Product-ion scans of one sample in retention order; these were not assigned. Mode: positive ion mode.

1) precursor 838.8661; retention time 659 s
430.9107	100
362.9284	56
226.9492	49
158.9633	32
498.8980	31
431.9244	21
778.8348	19
438.1905	17
200.9454	17
310.9096	17

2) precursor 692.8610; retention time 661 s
226.9520	100
200.9520	48
216.9230	30
158.9646	26
352.9007	20
200.9936	18
201.9541	18
397.9062	18
566.8963	17
260.9019	17

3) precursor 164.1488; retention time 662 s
135.1036	100
134.0954	74
149.1184	18
148.1122	16
120.0809	14
136.1082	13
121.0847	6
150.1205	6
118.0603	5
104.0509	5

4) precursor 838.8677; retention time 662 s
226.9513	100
362.9248	79
294.9424	67
430.9115	56
566.8866	17
253.1373	15
420.8893	15
364.9198	15
135.0001	14
351.0858	14

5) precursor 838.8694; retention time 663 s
226.9505	100
362.9252	95
430.9170	84
566.8872	27
498.8973	22
158.9624	17
380.9422	17
430.8412	16
173.0773	15
432.9204	15

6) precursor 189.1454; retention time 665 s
134.0955	100
149.1182	75
160.1106	32
150.1221	28
148.1136	26
174.1330	26
135.1008	25
105.0665	24
174.1128	24
144.0807	19

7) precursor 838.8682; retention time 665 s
226.9514	100
430.9127	81
158.9651	69
362.9282	58
294.9400	48
498.8964	35
200.9488	25
431.9083	25
566.8895	21
366.9088	21

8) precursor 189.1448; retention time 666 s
134.0958	100
149.1196	49
135.1007	19
148.1149	14
131.0725	11
128.9606	11
51.9018	10
161.1086	9
189.1425	9
174.1204	9

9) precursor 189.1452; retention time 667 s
134.0957	100
149.1196	47
174.1096	21
120.0781	16
92.0624	14
148.1119	13
135.0976	12
158.0915	12
163.1208	11
117.0701	11

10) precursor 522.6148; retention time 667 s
140.9565	100
322.1377	100
226.9510	95
467.2323	88
208.0723	86
181.9514	85
465.2298	81
502.8517	81
423.2693	78
417.2962	76

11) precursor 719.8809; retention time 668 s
226.9515	100
200.9555	47
243.9388	43
362.9210	27
158.9651	25
379.9114	24
540.8991	22
132.9890	21
378.9103	20
378.9179	19

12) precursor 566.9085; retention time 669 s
226.9527	100
158.9640	83
294.9391	17
362.9320	14
227.9530	12
534.5829	11
199.9830	10
563.5872	10
564.6181	10
295.9435	10

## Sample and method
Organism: Acropora yongei
Acquired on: maXis
Extract: 70% methanol
Method: C18 UPLC, positive ESI, maXis Q-TOF
Material: coral tissue extract
Dataset: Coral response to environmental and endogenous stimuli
